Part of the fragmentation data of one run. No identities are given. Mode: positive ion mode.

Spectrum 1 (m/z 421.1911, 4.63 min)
| m/z | rel. int. |
|---|---|
| 237.1285 | 19 |
| 241.1225 | 20 |
| 255.1386 | 18 |
| 269.1537 | 23 |
| 283.1329 | 28 |
| 297.1485 | 25 |
| 301.1433 | 21 |
| 311.1276 | 19 |
| 315.1593 | 22 |
| 325.1431 | 30 |
| 329.1386 | 20 |
| 343.1543 | 27 |
| 357.1690 | 21 |
| 371.1491 | 24 |
| 385.1642 | 21 |
| 389.1645 | 20 |
| 403.1753 | 31 |
| 421.1876 | 100 |

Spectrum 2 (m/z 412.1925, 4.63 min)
| m/z | rel. int. |
|---|---|
| 229.1218 | 28 |
| 257.1174 | 32 |
| 271.1328 | 37 |
| 289.1432 | 37 |
| 299.1276 | 43 |
| 299.1642 | 28 |
| 303.1230 | 29 |
| 317.1384 | 73 |
| 331.1541 | 39 |
| 335.1489 | 35 |
| 345.1333 | 52 |
| 349.1646 | 57 |
| 359.1479 | 32 |
| 359.1871 | 26 |
| 363.1437 | 65 |
| 377.1592 | 100 |
| 377.1978 | 27 |
| 395.1701 | 72 |

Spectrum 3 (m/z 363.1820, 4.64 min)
| m/z | rel. int. |
|---|---|
| 157.1013 | 46 |
| 171.1171 | 44 |
| 199.1114 | 40 |
| 229.1223 | 40 |
| 243.1013 | 44 |
| 243.1377 | 44 |
| 257.1175 | 51 |
| 257.1536 | 54 |
| 285.1119 | 43 |
| 285.1481 | 73 |
| 299.1646 | 71 |
| 303.1232 | 46 |
| 303.1596 | 42 |
| 317.1382 | 41 |
| 317.1748 | 71 |
| 327.1591 | 53 |
| 345.1699 | 89 |
| 363.1809 | 100 |

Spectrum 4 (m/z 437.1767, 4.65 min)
| m/z | rel. int. |
|---|---|
| 187.1120 | 72 |
| 211.1126 | 70 |
| 215.1074 | 70 |
| 225.1283 | 72 |
| 229.1223 | 72 |
| 239.1073 | 85 |
| 253.1236 | 79 |
| 271.1331 | 82 |
| 281.1172 | 78 |
| 295.1330 | 71 |
| 299.1274 | 99 |
| 313.1431 | 100 |
| 341.1372 | 88 |
| 341.1695 | 88 |
| 359.1466 | 96 |
| 387.1375 | 71 |
| 405.1531 | 77 |
| 419.2081 | 82 |

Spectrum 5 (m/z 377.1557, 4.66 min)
| m/z | rel. int. |
|---|---|
| 211.1121 | 19 |
| 215.1069 | 15 |
| 229.1223 | 20 |
| 239.1072 | 19 |
| 243.1380 | 20 |
| 257.1170 | 20 |
| 271.1333 | 22 |
| 285.1488 | 17 |
| 299.1280 | 28 |
| 299.1639 | 17 |
| 313.1431 | 15 |
| 313.1800 | 15 |
| 317.1390 | 20 |
| 331.1541 | 25 |
| 345.1335 | 16 |
| 359.1484 | 22 |
| 359.1862 | 23 |
| 377.1583 | 100 |

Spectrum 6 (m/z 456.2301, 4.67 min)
| m/z | rel. int. |
|---|---|
| 283.1331 | 44 |
| 301.1434 | 55 |
| 311.1271 | 42 |
| 315.1595 | 53 |
| 319.1541 | 41 |
| 329.1382 | 62 |
| 343.1537 | 76 |
| 347.1488 | 43 |
| 361.1272 | 48 |
| 361.1653 | 80 |
| 375.1836 | 43 |
| 379.1776 | 47 |
| 389.1619 | 85 |
| 403.1715 | 51 |
| 407.1230 | 48 |
| 407.1768 | 58 |
| 421.1886 | 100 |
| 439.2048 | 44 |

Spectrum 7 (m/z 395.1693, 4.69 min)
| m/z | rel. int. |
|---|---|
| 173.0962 | 32 |
| 215.1071 | 36 |
| 229.1223 | 45 |
| 243.1017 | 31 |
| 243.1382 | 34 |
| 257.1171 | 47 |
| 271.1332 | 49 |
| 275.1277 | 33 |
| 285.1122 | 38 |
| 289.1432 | 34 |
| 299.1280 | 43 |
| 303.1229 | 39 |
| 317.1384 | 60 |
| 331.1539 | 35 |
| 335.1496 | 32 |
| 345.1331 | 35 |
| 377.1564 | 57 |
| 395.1724 | 100 |

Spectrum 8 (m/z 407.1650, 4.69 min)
| m/z | rel. int. |
|---|---|
| 171.1167 | 12 |
| 227.1072 | 12 |
| 241.1224 | 16 |
| 255.1377 | 16 |
| 269.1173 | 20 |
| 283.1330 | 20 |
| 287.1277 | 12 |
| 297.1482 | 11 |
| 301.1438 | 16 |
| 311.1272 | 12 |
| 315.1595 | 13 |
| 329.1384 | 22 |
| 329.1748 | 13 |
| 343.1536 | 14 |
| 347.1490 | 12 |
| 375.1447 | 16 |
| 389.1539 | 17 |
| 407.1685 | 100 |

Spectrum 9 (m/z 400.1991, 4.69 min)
| m/z | rel. int. |
|---|---|
| 217.1222 | 34 |
| 227.1077 | 26 |
| 245.1167 | 37 |
| 259.1328 | 44 |
| 273.1124 | 40 |
| 277.1437 | 35 |
| 287.1277 | 50 |
| 291.1225 | 33 |
| 305.1382 | 71 |
| 319.1540 | 33 |
| 323.1489 | 36 |
| 333.1331 | 50 |
| 337.1647 | 46 |
| 347.1485 | 25 |
| 351.1437 | 75 |
| 359.1474 | 25 |
| 365.1594 | 100 |
| 383.1714 | 48 |

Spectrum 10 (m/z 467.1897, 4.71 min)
| m/z | rel. int. |
|---|---|
| 109.0646 | 72 |
| 159.0804 | 68 |
| 171.1161 | 76 |
| 185.0963 | 65 |
| 203.1067 | 64 |
| 227.1069 | 82 |
| 241.1226 | 70 |
| 267.1381 | 66 |
| 269.1176 | 79 |
| 283.1337 | 78 |
| 297.1119 | 93 |
| 311.1273 | 100 |
| 325.1432 | 82 |
| 339.1226 | 67 |
| 357.1338 | 67 |
| 371.1461 | 93 |
| 389.1562 | 98 |
| 417.1495 | 93 |

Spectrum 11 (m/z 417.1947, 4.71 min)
| m/z | rel. int. |
|---|---|
| 119.0857 | 12 |
| 135.0804 | 12 |
| 145.1011 | 13 |
| 147.0803 | 12 |
| 157.1013 | 13 |
| 173.0961 | 13 |
| 187.1122 | 13 |
| 201.0914 | 13 |
| 209.1331 | 12 |
| 265.1218 | 12 |
| 293.1530 | 15 |
| 311.1635 | 15 |
| 339.1611 | 17 |
| 353.1735 | 12 |
| 357.1692 | 12 |
| 385.1720 | 14 |
| 399.1808 | 33 |
| 417.1933 | 100 |

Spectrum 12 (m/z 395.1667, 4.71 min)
| m/z | rel. int. |
|---|---|
| 171.1171 | 35 |
| 201.0911 | 32 |
| 215.1069 | 34 |
| 229.1221 | 43 |
| 243.1377 | 33 |
| 257.1176 | 54 |
| 271.1329 | 41 |
| 275.1277 | 32 |
| 285.1124 | 44 |
| 289.1432 | 40 |
| 299.1274 | 43 |
| 303.1227 | 38 |
| 317.1383 | 56 |
| 335.1494 | 36 |
| 345.1331 | 39 |
| 363.1437 | 32 |
| 377.1575 | 37 |
| 395.1689 | 100 |

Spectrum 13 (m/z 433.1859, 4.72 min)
| m/z | rel. int. |
|---|---|
| 107.0854 | 52 |
| 173.0959 | 52 |
| 183.1167 | 56 |
| 215.1067 | 52 |
| 227.1067 | 50 |
| 253.1235 | 67 |
| 267.1380 | 67 |
| 281.1533 | 64 |
| 295.1328 | 57 |
| 309.1478 | 75 |
| 327.1584 | 74 |
| 337.1429 | 63 |
| 341.1747 | 50 |
| 355.1535 | 83 |
| 369.1693 | 55 |
| 373.1648 | 60 |
| 401.1597 | 77 |
| 415.1714 | 100 |

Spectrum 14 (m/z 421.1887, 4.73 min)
| m/z | rel. int. |
|---|---|
| 241.1223 | 22 |
| 255.1384 | 21 |
| 269.1200 | 17 |
| 269.1521 | 19 |
| 283.1326 | 24 |
| 283.1691 | 17 |
| 297.1483 | 30 |
| 301.1438 | 20 |
| 315.1586 | 20 |
| 325.1435 | 31 |
| 343.1544 | 34 |
| 357.1694 | 21 |
| 361.1653 | 18 |
| 371.1490 | 20 |
| 375.1815 | 19 |
| 389.1602 | 22 |
| 403.1733 | 26 |
| 421.1864 | 100 |

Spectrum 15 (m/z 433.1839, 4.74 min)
| m/z | rel. int. |
|---|---|
| 173.0962 | 47 |
| 183.1169 | 49 |
| 201.0910 | 48 |
| 225.1275 | 55 |
| 229.1222 | 50 |
| 267.1382 | 61 |
| 281.1530 | 47 |
| 295.1328 | 66 |
| 309.1485 | 63 |
| 313.1437 | 53 |
| 327.1593 | 63 |
| 337.1436 | 76 |
| 355.1538 | 64 |
| 373.1646 | 46 |
| 383.1462 | 57 |
| 387.1778 | 59 |
| 401.1627 | 66 |
| 415.1722 | 100 |

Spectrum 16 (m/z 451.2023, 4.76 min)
| m/z | rel. int. |
|---|---|
| 109.0647 | 21 |
| 187.1113 | 21 |
| 199.1115 | 21 |
| 211.1128 | 23 |
| 267.1375 | 25 |
| 295.1325 | 21 |
| 299.1277 | 23 |
| 299.1644 | 23 |
| 309.1486 | 21 |
| 313.1436 | 30 |
| 327.1594 | 27 |
| 341.1381 | 23 |
| 355.1535 | 35 |
| 373.1641 | 31 |
| 401.1581 | 27 |
| 419.1764 | 21 |
| 433.1875 | 29 |
| 451.1998 | 100 |

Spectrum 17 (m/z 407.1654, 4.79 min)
| m/z | rel. int. |
|---|---|
| 227.1064 | 13 |
| 241.1227 | 18 |
| 255.1385 | 12 |
| 269.1173 | 15 |
| 283.1330 | 18 |
| 283.1691 | 12 |
| 287.1281 | 12 |
| 301.1436 | 13 |
| 311.1277 | 14 |
| 311.1643 | 13 |
| 329.1382 | 22 |
| 329.1751 | 14 |
| 343.1562 | 13 |
| 347.1488 | 15 |
| 357.1324 | 13 |
| 389.1525 | 16 |
| 389.2044 | 13 |
| 407.1685 | 100 |

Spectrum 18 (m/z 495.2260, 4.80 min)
| m/z | rel. int. |
|---|---|
| 83.0492 | 75 |
| 95.0493 | 78 |
| 95.0855 | 78 |
| 107.0857 | 95 |
| 109.0647 | 100 |
| 119.0855 | 74 |
| 133.1009 | 77 |
| 151.0751 | 78 |
| 157.1016 | 91 |
| 159.0805 | 73 |
| 163.0751 | 73 |
| 177.0911 | 80 |
| 189.0912 | 76 |
| 241.1221 | 70 |
| 327.1596 | 78 |
| 339.1591 | 79 |
| 371.1502 | 76 |
| 463.1554 | 86 |

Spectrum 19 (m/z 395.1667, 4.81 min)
| m/z | rel. int. |
|---|---|
| 203.1062 | 28 |
| 215.1067 | 38 |
| 229.1220 | 38 |
| 243.1379 | 33 |
| 257.1172 | 50 |
| 271.1331 | 32 |
| 275.1278 | 26 |
| 285.1123 | 39 |
| 289.1435 | 33 |
| 299.1277 | 38 |
| 299.1641 | 36 |
| 303.1228 | 35 |
| 317.1383 | 59 |
| 317.1754 | 34 |
| 335.1494 | 32 |
| 363.1434 | 34 |
| 377.1546 | 30 |
| 395.1719 | 100 |

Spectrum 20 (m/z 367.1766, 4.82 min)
| m/z | rel. int. |
|---|---|
| 187.1116 | 53 |
| 201.0911 | 47 |
| 201.1274 | 61 |
| 215.1069 | 54 |
| 229.1227 | 82 |
| 243.1379 | 78 |
| 247.1329 | 56 |
| 257.1170 | 57 |
| 261.1493 | 55 |
| 271.1333 | 70 |
| 275.1276 | 57 |
| 289.1432 | 100 |
| 303.1592 | 53 |
| 307.1543 | 54 |
| 317.1382 | 65 |
| 321.1691 | 54 |
| 349.1645 | 75 |
| 367.1797 | 71 |

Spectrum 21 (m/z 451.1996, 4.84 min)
| m/z | rel. int. |
|---|---|
| 109.0649 | 18 |
| 123.0808 | 18 |
| 159.0806 | 17 |
| 183.1161 | 18 |
| 239.1075 | 21 |
| 267.1385 | 19 |
| 271.1333 | 18 |
| 295.1330 | 22 |
| 313.1437 | 30 |
| 327.1589 | 18 |
| 341.1374 | 21 |
| 355.1536 | 25 |
| 359.1487 | 19 |
| 373.1641 | 24 |
| 401.1558 | 19 |
| 415.1725 | 20 |
| 433.1833 | 21 |
| 451.1988 | 100 |

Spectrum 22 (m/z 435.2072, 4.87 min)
| m/z | rel. int. |
|---|---|
| 107.0855 | 29 |
| 119.0857 | 25 |
| 227.1069 | 25 |
| 241.1225 | 28 |
| 255.1374 | 28 |
| 269.1194 | 29 |
| 269.1529 | 35 |
| 279.1383 | 25 |
| 283.1332 | 27 |
| 297.1489 | 35 |
| 311.1640 | 31 |
| 325.1436 | 30 |
| 329.1747 | 29 |
| 339.1593 | 36 |
| 357.1702 | 40 |
| 371.1860 | 27 |
| 417.1939 | 49 |
| 435.2079 | 100 |

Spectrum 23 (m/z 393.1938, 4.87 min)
| m/z | rel. int. |
|---|---|
| 227.1069 | 67 |
| 241.1225 | 54 |
| 255.1386 | 66 |
| 269.1537 | 74 |
| 273.1134 | 51 |
| 283.1329 | 48 |
| 287.1642 | 60 |
| 297.1486 | 59 |
| 315.1228 | 54 |
| 315.1589 | 100 |
| 329.1750 | 58 |
| 333.1701 | 53 |
| 343.1550 | 63 |
| 347.1856 | 52 |
| 357.1698 | 55 |
| 361.1651 | 48 |
| 375.1805 | 88 |
| 393.1925 | 96 |

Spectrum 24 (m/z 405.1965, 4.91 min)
| m/z | rel. int. |
|---|---|
| 225.1271 | 21 |
| 253.1236 | 23 |
| 267.1382 | 30 |
| 271.1331 | 22 |
| 281.1537 | 21 |
| 285.1482 | 29 |
| 299.1283 | 21 |
| 299.1639 | 23 |
| 309.1482 | 25 |
| 313.1432 | 21 |
| 327.1590 | 37 |
| 341.1747 | 30 |
| 345.1696 | 27 |
| 355.1536 | 20 |
| 359.1858 | 35 |
| 373.1644 | 21 |
| 387.1801 | 42 |
| 405.1912 | 100 |

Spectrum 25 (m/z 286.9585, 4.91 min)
| m/z | rel. int. |
|---|---|
| 98.9841 | 100 |
| 124.9997 | 64 |
| 160.9765 | 53 |
| 162.9735 | 27 |
| 171.1171 | 3 |
| 186.9920 | 8 |
| 188.9890 | 3 |
| 199.1117 | 4 |
| 213.1269 | 3 |
| 222.9689 | 23 |
| 224.9658 | 44 |
| 227.1065 | 9 |
| 227.1433 | 5 |
| 241.1228 | 4 |
| 241.1594 | 5 |
| 269.1199 | 4 |
| 269.1532 | 7 |
| 286.9582 | 39 |

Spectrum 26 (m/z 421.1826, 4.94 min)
| m/z | rel. int. |
|---|---|
| 199.1115 | 13 |
| 223.1131 | 12 |
| 237.1278 | 12 |
| 241.1232 | 13 |
| 255.1380 | 15 |
| 269.1171 | 13 |
| 283.1334 | 15 |
| 297.1485 | 17 |
| 301.1433 | 12 |
| 311.1282 | 12 |
| 315.1590 | 13 |
| 325.1433 | 17 |
| 329.1381 | 14 |
| 343.1538 | 20 |
| 361.1652 | 12 |
| 371.1485 | 16 |
| 403.1710 | 23 |
| 421.1838 | 100 |

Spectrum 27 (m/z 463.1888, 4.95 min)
| m/z | rel. int. |
|---|---|
| 107.0854 | 98 |
| 109.0649 | 77 |
| 119.0856 | 70 |
| 135.0804 | 68 |
| 157.1013 | 79 |
| 159.0808 | 72 |
| 173.0961 | 72 |
| 187.1117 | 79 |
| 325.1441 | 68 |
| 325.1796 | 77 |
| 329.1383 | 75 |
| 339.1599 | 69 |
| 367.1538 | 74 |
| 371.1481 | 75 |
| 385.1630 | 92 |
| 385.2050 | 86 |
| 431.1712 | 84 |
| 445.1774 | 100 |

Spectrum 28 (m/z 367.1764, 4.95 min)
| m/z | rel. int. |
|---|---|
| 187.1116 | 57 |
| 201.1271 | 50 |
| 203.1060 | 46 |
| 215.1070 | 49 |
| 229.1224 | 81 |
| 243.1384 | 58 |
| 247.1323 | 51 |
| 257.1174 | 56 |
| 261.1483 | 51 |
| 271.1327 | 63 |
| 275.1280 | 48 |
| 289.1436 | 100 |
| 303.1595 | 43 |
| 317.1381 | 57 |
| 321.1699 | 51 |
| 335.1492 | 60 |
| 349.1645 | 71 |
| 367.1813 | 75 |

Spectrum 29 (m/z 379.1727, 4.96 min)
| m/z | rel. int. |
|---|---|
| 171.1169 | 37 |
| 199.1119 | 35 |
| 213.1276 | 38 |
| 227.1069 | 35 |
| 241.1227 | 48 |
| 255.1383 | 43 |
| 259.1325 | 37 |
| 273.1488 | 41 |
| 283.1328 | 41 |
| 287.1280 | 40 |
| 301.1434 | 72 |
| 315.1588 | 35 |
| 319.1544 | 42 |
| 329.1383 | 34 |
| 333.1695 | 36 |
| 347.1491 | 44 |
| 361.1642 | 49 |
| 379.1744 | 100 |

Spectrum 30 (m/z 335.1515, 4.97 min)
| m/z | rel. int. |
|---|---|
| 171.1167 | 32 |
| 173.0964 | 29 |
| 187.1116 | 38 |
| 211.1124 | 26 |
| 215.1069 | 42 |
| 229.1227 | 44 |
| 243.1376 | 35 |
| 257.1174 | 46 |
| 257.1533 | 31 |
| 271.1692 | 46 |
| 275.1280 | 41 |
| 289.1433 | 37 |
| 289.1798 | 39 |
| 299.1646 | 27 |
| 303.1227 | 29 |
| 317.1378 | 32 |
| 317.1748 | 59 |
| 335.1480 | 100 |

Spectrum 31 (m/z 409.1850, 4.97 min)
| m/z | rel. int. |
|---|---|
| 171.1167 | 51 |
| 225.1276 | 55 |
| 229.1221 | 62 |
| 243.1386 | 75 |
| 253.1229 | 61 |
| 257.1168 | 57 |
| 267.1395 | 49 |
| 271.1328 | 76 |
| 285.1484 | 67 |
| 289.1434 | 64 |
| 299.1274 | 77 |
| 303.1583 | 54 |
| 313.1435 | 84 |
| 317.1387 | 57 |
| 331.1538 | 100 |
| 359.1489 | 72 |
| 377.1586 | 73 |
| 391.1752 | 70 |

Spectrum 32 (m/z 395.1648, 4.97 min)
| m/z | rel. int. |
|---|---|
| 171.1169 | 63 |
| 187.1115 | 59 |
| 215.1067 | 85 |
| 229.1224 | 87 |
| 243.1379 | 69 |
| 257.1172 | 100 |
| 271.1333 | 71 |
| 275.1278 | 64 |
| 285.1125 | 72 |
| 285.1483 | 62 |
| 299.1276 | 70 |
| 299.1643 | 63 |
| 303.1225 | 64 |
| 317.1385 | 92 |
| 317.1747 | 71 |
| 345.1664 | 64 |
| 363.1437 | 83 |
| 377.1579 | 60 |

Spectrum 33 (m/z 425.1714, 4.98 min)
| m/z | rel. int. |
|---|---|
| 173.0961 | 76 |
| 199.1112 | 66 |
| 213.0915 | 64 |
| 213.1268 | 65 |
| 227.1077 | 81 |
| 241.1233 | 75 |
| 245.1174 | 100 |
| 259.1339 | 64 |
| 287.1282 | 95 |
| 287.1637 | 65 |
| 301.1430 | 63 |
| 315.1224 | 78 |
| 315.1598 | 78 |
| 329.1754 | 78 |
| 333.1310 | 66 |
| 347.1487 | 87 |
| 347.1862 | 64 |
| 375.1400 | 72 |

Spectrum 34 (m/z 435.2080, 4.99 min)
| m/z | rel. int. |
|---|---|
| 171.1168 | 23 |
| 173.0958 | 19 |
| 199.1116 | 19 |
| 225.1283 | 19 |
| 227.1063 | 20 |
| 269.1536 | 19 |
| 297.1486 | 26 |
| 311.1273 | 17 |
| 311.1635 | 25 |
| 325.1433 | 20 |
| 329.1395 | 19 |
| 339.1594 | 31 |
| 357.1693 | 33 |
| 371.1854 | 21 |
| 385.1651 | 26 |
| 403.1817 | 23 |
| 417.1889 | 36 |
| 435.2044 | 100 |

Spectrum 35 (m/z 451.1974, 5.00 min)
| m/z | rel. int. |
|---|---|
| 109.0649 | 62 |
| 119.0855 | 74 |
| 123.0804 | 60 |
| 157.1013 | 65 |
| 173.0960 | 68 |
| 225.1289 | 65 |
| 253.1219 | 60 |
| 257.1186 | 62 |
| 267.1375 | 64 |
| 271.1326 | 61 |
| 285.1482 | 57 |
| 295.1337 | 62 |
| 299.1281 | 65 |
| 313.1438 | 100 |
| 327.1587 | 76 |
| 341.1383 | 69 |
| 355.1539 | 93 |
| 373.1627 | 80 |

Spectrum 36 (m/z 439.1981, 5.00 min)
| m/z | rel. int. |
|---|---|
| 109.0647 | 46 |
| 119.0854 | 52 |
| 157.1013 | 48 |
| 215.1066 | 46 |
| 227.1084 | 48 |
| 241.1226 | 60 |
| 243.1379 | 51 |
| 269.1172 | 62 |
| 283.1331 | 62 |
| 287.1276 | 48 |
| 297.1483 | 46 |
| 301.1436 | 73 |
| 329.1380 | 56 |
| 343.1539 | 64 |
| 347.1490 | 60 |
| 361.1654 | 68 |
| 389.1573 | 59 |
| 439.2024 | 100 |

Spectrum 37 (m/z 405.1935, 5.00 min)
| m/z | rel. int. |
|---|---|
| 225.1275 | 18 |
| 239.1423 | 17 |
| 241.1230 | 17 |
| 243.1376 | 16 |
| 267.1378 | 21 |
| 281.1533 | 18 |
| 285.1488 | 20 |
| 295.1333 | 17 |
| 299.1280 | 16 |
| 299.1651 | 21 |
| 313.1441 | 20 |
| 327.1591 | 34 |
| 345.1690 | 21 |
| 355.1542 | 20 |
| 359.1851 | 20 |
| 373.1667 | 22 |
| 387.1801 | 36 |
| 405.1912 | 100 |

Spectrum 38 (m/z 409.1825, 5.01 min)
| m/z | rel. int. |
|---|---|
| 183.1167 | 48 |
| 211.1121 | 52 |
| 215.1065 | 48 |
| 225.1278 | 50 |
| 243.1385 | 54 |
| 253.1224 | 59 |
| 257.1162 | 51 |
| 271.1329 | 75 |
| 285.1482 | 60 |
| 289.1435 | 49 |
| 299.1279 | 63 |
| 313.1436 | 72 |
| 317.1383 | 59 |
| 331.1537 | 100 |
| 349.1652 | 51 |
| 359.1483 | 54 |
| 377.1594 | 57 |
| 391.1720 | 60 |

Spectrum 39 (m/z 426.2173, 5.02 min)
| m/z | rel. int. |
|---|---|
| 229.1224 | 35 |
| 243.1378 | 29 |
| 271.1331 | 49 |
| 285.1487 | 41 |
| 289.1435 | 31 |
| 299.1279 | 47 |
| 313.1435 | 56 |
| 317.1388 | 43 |
| 331.1539 | 91 |
| 341.1378 | 29 |
| 345.1697 | 41 |
| 349.1646 | 47 |
| 359.1487 | 57 |
| 363.1812 | 40 |
| 373.1617 | 38 |
| 377.1596 | 76 |
| 391.1738 | 100 |
| 409.1876 | 66 |

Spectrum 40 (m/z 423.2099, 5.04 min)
| m/z | rel. int. |
|---|---|
| 135.0802 | 58 |
| 173.0955 | 60 |
| 211.1116 | 61 |
| 229.1220 | 66 |
| 239.1436 | 57 |
| 253.1235 | 59 |
| 257.1530 | 62 |
| 267.1389 | 64 |
| 271.1304 | 63 |
| 285.1469 | 80 |
| 299.1621 | 58 |
| 313.1412 | 89 |
| 327.1569 | 100 |
| 331.1520 | 58 |
| 345.1677 | 97 |
| 373.1615 | 91 |
| 391.1795 | 68 |
| 405.1865 | 74 |

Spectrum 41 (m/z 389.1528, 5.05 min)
| m/z | rel. int. |
|---|---|
| 157.1009 | 9 |
| 195.1171 | 9 |
| 209.1320 | 10 |
| 223.1115 | 11 |
| 237.1286 | 9 |
| 241.1232 | 8 |
| 269.1174 | 12 |
| 269.1523 | 9 |
| 283.1331 | 9 |
| 283.1667 | 11 |
| 311.1275 | 10 |
| 311.1642 | 13 |
| 325.1810 | 9 |
| 329.1383 | 9 |
| 329.1754 | 12 |
| 343.1906 | 13 |
| 371.1857 | 19 |
| 389.1572 | 100 |

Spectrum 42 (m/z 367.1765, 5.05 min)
| m/z | rel. int. |
|---|---|
| 159.1166 | 50 |
| 173.0959 | 48 |
| 187.1115 | 57 |
| 201.1275 | 47 |
| 215.1069 | 54 |
| 229.1226 | 81 |
| 243.1377 | 54 |
| 247.1326 | 59 |
| 257.1173 | 54 |
| 271.1332 | 71 |
| 275.1277 | 53 |
| 289.1436 | 100 |
| 303.1592 | 45 |
| 307.1543 | 58 |
| 317.1387 | 59 |
| 335.1488 | 60 |
| 349.1638 | 72 |
| 367.1786 | 89 |

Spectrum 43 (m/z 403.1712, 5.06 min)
| m/z | rel. int. |
|---|---|
| 107.0854 | 6 |
| 183.1167 | 6 |
| 211.1121 | 7 |
| 227.1077 | 8 |
| 265.1241 | 7 |
| 283.1327 | 8 |
| 283.1689 | 6 |
| 297.1482 | 7 |
| 311.1642 | 8 |
| 325.1429 | 9 |
| 325.1796 | 7 |
| 343.1541 | 8 |
| 357.1668 | 7 |
| 357.2097 | 7 |
| 371.1471 | 8 |
| 385.1585 | 9 |
| 385.2057 | 11 |
| 403.1733 | 100 |

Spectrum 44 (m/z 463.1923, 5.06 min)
| m/z | rel. int. |
|---|---|
| 95.0855 | 70 |
| 107.0853 | 89 |
| 109.0647 | 62 |
| 119.0856 | 100 |
| 121.1011 | 63 |
| 157.1014 | 75 |
| 173.0966 | 77 |
| 197.0960 | 66 |
| 201.0908 | 65 |
| 211.1121 | 75 |
| 283.1696 | 64 |
| 325.1436 | 70 |
| 339.1967 | 70 |
| 353.1371 | 66 |
| 367.1899 | 87 |
| 385.1649 | 69 |
| 431.1700 | 76 |
| 445.1758 | 80 |

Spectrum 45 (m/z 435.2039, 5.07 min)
| m/z | rel. int. |
|---|---|
| 107.0854 | 24 |
| 157.1009 | 25 |
| 255.1382 | 27 |
| 269.1531 | 29 |
| 283.1670 | 24 |
| 297.1482 | 33 |
| 311.1637 | 26 |
| 325.1432 | 31 |
| 329.1742 | 25 |
| 339.1590 | 39 |
| 343.1531 | 25 |
| 357.1699 | 31 |
| 375.1824 | 23 |
| 385.1650 | 30 |
| 403.1286 | 23 |
| 403.1811 | 24 |
| 417.1913 | 35 |
| 435.2068 | 100 |

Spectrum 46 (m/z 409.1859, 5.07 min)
| m/z | rel. int. |
|---|---|
| 157.1013 | 50 |
| 183.1169 | 45 |
| 189.0912 | 46 |
| 215.1060 | 50 |
| 225.1277 | 48 |
| 229.1221 | 52 |
| 239.1072 | 48 |
| 243.1379 | 61 |
| 253.1230 | 63 |
| 257.1547 | 51 |
| 271.1329 | 100 |
| 285.1482 | 68 |
| 299.1280 | 71 |
| 303.1589 | 49 |
| 313.1430 | 75 |
| 331.1539 | 95 |
| 359.1482 | 60 |
| 377.1600 | 60 |

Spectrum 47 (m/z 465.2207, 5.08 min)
| m/z | rel. int. |
|---|---|
| 107.0854 | 38 |
| 109.0648 | 29 |
| 119.0854 | 36 |
| 133.1011 | 28 |
| 163.0754 | 29 |
| 189.0911 | 29 |
| 203.1066 | 26 |
| 229.1227 | 26 |
| 267.1375 | 27 |
| 281.1537 | 39 |
| 295.1335 | 31 |
| 309.1483 | 30 |
| 313.1425 | 27 |
| 327.1588 | 36 |
| 341.1748 | 26 |
| 369.1694 | 36 |
| 387.1784 | 32 |
| 465.2141 | 100 |

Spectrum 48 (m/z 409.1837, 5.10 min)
| m/z | rel. int. |
|---|---|
| 157.1017 | 47 |
| 159.1166 | 46 |
| 173.0962 | 48 |
| 187.1114 | 48 |
| 215.1069 | 50 |
| 229.1224 | 63 |
| 243.1386 | 64 |
| 253.1235 | 56 |
| 257.1173 | 51 |
| 271.1331 | 96 |
| 285.1485 | 67 |
| 299.1273 | 62 |
| 313.1437 | 63 |
| 317.1389 | 71 |
| 331.1542 | 100 |
| 359.1490 | 64 |
| 377.1594 | 57 |
| 391.1708 | 54 |

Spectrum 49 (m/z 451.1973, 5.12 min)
| m/z | rel. int. |
|---|---|
| 107.0855 | 11 |
| 187.1121 | 12 |
| 199.1127 | 12 |
| 267.1382 | 12 |
| 281.1539 | 12 |
| 285.1488 | 14 |
| 299.1271 | 15 |
| 313.1432 | 16 |
| 327.1592 | 15 |
| 341.1377 | 15 |
| 355.1548 | 13 |
| 355.1894 | 14 |
| 359.1480 | 12 |
| 373.1623 | 14 |
| 391.1743 | 12 |
| 419.1675 | 16 |
| 433.1856 | 12 |
| 451.2036 | 100 |

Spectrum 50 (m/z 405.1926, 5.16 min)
| m/z | rel. int. |
|---|---|
| 107.0855 | 13 |
| 197.1321 | 14 |
| 211.1122 | 15 |
| 225.1272 | 14 |
| 239.1434 | 14 |
| 267.1383 | 16 |
| 281.1540 | 17 |
| 285.1485 | 19 |
| 295.1324 | 14 |
| 299.1644 | 13 |
| 309.1487 | 16 |
| 327.1590 | 21 |
| 341.1746 | 14 |
| 345.1699 | 17 |
| 355.1533 | 15 |
| 373.1665 | 19 |
| 387.1787 | 24 |
| 405.1903 | 100 |

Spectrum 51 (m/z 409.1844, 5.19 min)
| m/z | rel. int. |
|---|---|
| 171.1167 | 46 |
| 173.0961 | 58 |
| 183.1165 | 45 |
| 229.1217 | 51 |
| 243.1384 | 58 |
| 253.1227 | 56 |
| 257.1170 | 58 |
| 271.1331 | 76 |
| 285.1487 | 61 |
| 289.1439 | 54 |
| 299.1274 | 51 |
| 303.1596 | 45 |
| 313.1435 | 73 |
| 317.1388 | 59 |
| 331.1539 | 100 |
| 349.1657 | 45 |
| 359.1483 | 60 |
| 377.1578 | 54 |

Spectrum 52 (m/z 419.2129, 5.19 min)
| m/z | rel. int. |
|---|---|
| 107.0854 | 26 |
| 119.0858 | 28 |
| 157.1015 | 33 |
| 209.1334 | 27 |
| 267.1379 | 30 |
| 281.1541 | 32 |
| 295.1688 | 27 |
| 313.1493 | 29 |
| 313.1796 | 27 |
| 323.1646 | 33 |
| 327.1588 | 32 |
| 341.1748 | 48 |
| 369.1726 | 27 |
| 373.2020 | 33 |
| 387.1369 | 31 |
| 387.1864 | 28 |
| 401.1965 | 40 |
| 419.2089 | 100 |

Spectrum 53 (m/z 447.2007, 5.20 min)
| m/z | rel. int. |
|---|---|
| 93.0699 | 39 |
| 105.0697 | 42 |
| 107.0857 | 48 |
| 109.0650 | 55 |
| 119.0856 | 54 |
| 133.0649 | 100 |
| 145.1011 | 38 |
| 197.1321 | 43 |
| 225.1277 | 43 |
| 239.1070 | 40 |
| 281.1527 | 47 |
| 309.1481 | 59 |
| 337.1422 | 38 |
| 369.1693 | 58 |
| 387.1795 | 41 |
| 397.1638 | 38 |
| 415.1804 | 53 |
| 429.1848 | 84 |

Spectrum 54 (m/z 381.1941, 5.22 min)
| m/z | rel. int. |
|---|---|
| 107.0856 | 52 |
| 173.0959 | 51 |
| 173.1323 | 49 |
| 187.1121 | 59 |
| 201.0910 | 63 |
| 215.1067 | 71 |
| 229.1228 | 72 |
| 243.1022 | 50 |
| 243.1386 | 75 |
| 257.1533 | 69 |
| 271.1332 | 74 |
| 285.1481 | 83 |
| 289.1436 | 75 |
| 303.1596 | 100 |
| 317.1744 | 50 |
| 331.1536 | 82 |
| 345.1691 | 55 |
| 349.1647 | 83 |

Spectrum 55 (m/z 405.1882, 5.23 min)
| m/z | rel. int. |
|---|---|
| 119.0857 | 14 |
| 171.1167 | 13 |
| 225.1277 | 18 |
| 239.1437 | 13 |
| 267.1378 | 18 |
| 281.1535 | 16 |
| 285.1481 | 15 |
| 295.1324 | 14 |
| 299.1640 | 15 |
| 309.1485 | 17 |
| 313.1436 | 15 |
| 327.1591 | 30 |
| 341.1746 | 15 |
| 345.1700 | 18 |
| 355.1539 | 14 |
| 373.1653 | 17 |
| 387.1774 | 19 |
| 405.1897 | 100 |

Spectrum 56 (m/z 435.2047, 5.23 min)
| m/z | rel. int. |
|---|---|
| 107.0853 | 51 |
| 119.0854 | 59 |
| 145.1013 | 55 |
| 157.1013 | 62 |
| 171.1170 | 51 |
| 227.1069 | 56 |
| 269.1533 | 55 |
| 283.1329 | 65 |
| 297.1484 | 70 |
| 311.1644 | 74 |
| 325.1438 | 52 |
| 329.1745 | 70 |
| 339.1595 | 71 |
| 343.1539 | 63 |
| 357.1704 | 100 |
| 385.1609 | 61 |
| 403.1788 | 62 |
| 417.1867 | 90 |

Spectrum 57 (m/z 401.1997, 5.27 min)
| m/z | rel. int. |
|---|---|
| 107.0855 | 15 |
| 119.0854 | 15 |
| 133.1013 | 11 |
| 145.1012 | 12 |
| 157.1013 | 12 |
| 159.0805 | 12 |
| 171.1165 | 14 |
| 173.0963 | 12 |
| 203.1066 | 14 |
| 211.1117 | 13 |
| 227.1065 | 12 |
| 267.1380 | 13 |
| 281.1526 | 13 |
| 323.1639 | 21 |
| 341.1747 | 14 |
| 355.1906 | 17 |
| 383.1856 | 26 |
| 401.1960 | 100 |

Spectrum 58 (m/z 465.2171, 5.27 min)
| m/z | rel. int. |
|---|---|
| 107.0854 | 80 |
| 119.0855 | 100 |
| 135.0803 | 74 |
| 149.0960 | 78 |
| 157.1012 | 75 |
| 173.0964 | 71 |
| 211.1121 | 67 |
| 213.1274 | 87 |
| 255.1380 | 70 |
| 267.1375 | 66 |
| 281.1531 | 67 |
| 295.1320 | 79 |
| 309.1488 | 73 |
| 327.1584 | 68 |
| 341.1750 | 67 |
| 355.1544 | 85 |
| 387.1796 | 68 |
| 415.1768 | 81 |

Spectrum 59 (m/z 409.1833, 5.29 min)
| m/z | rel. int. |
|---|---|
| 159.1169 | 55 |
| 211.1120 | 56 |
| 215.1070 | 60 |
| 229.1221 | 73 |
| 239.1079 | 54 |
| 243.1383 | 58 |
| 253.1229 | 77 |
| 257.1182 | 68 |
| 271.1328 | 100 |
| 285.1488 | 62 |
| 299.1276 | 88 |
| 299.1640 | 56 |
| 313.1438 | 62 |
| 317.1386 | 68 |
| 331.1537 | 82 |
| 331.1910 | 55 |
| 359.1488 | 61 |
| 377.1565 | 66 |

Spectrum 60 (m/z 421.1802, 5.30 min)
| m/z | rel. int. |
|---|---|
| 107.0855 | 13 |
| 157.1008 | 10 |
| 199.1120 | 10 |
| 223.1132 | 11 |
| 241.1223 | 10 |
| 255.1385 | 11 |
| 269.1182 | 11 |
| 283.1336 | 14 |
| 287.1288 | 10 |
| 297.1493 | 11 |
| 301.1443 | 14 |
| 311.1649 | 10 |
| 325.1436 | 11 |
| 325.1813 | 13 |
| 343.1542 | 15 |
| 343.1920 | 13 |
| 389.1564 | 14 |
| 421.1854 | 100 |

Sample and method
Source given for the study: environmental samples
Acquired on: Q Exactive
Material: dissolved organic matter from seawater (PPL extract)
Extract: solid phase extraction (PPL), methanol
Method: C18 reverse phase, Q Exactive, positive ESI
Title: Lab ETNP 2017 and 2018
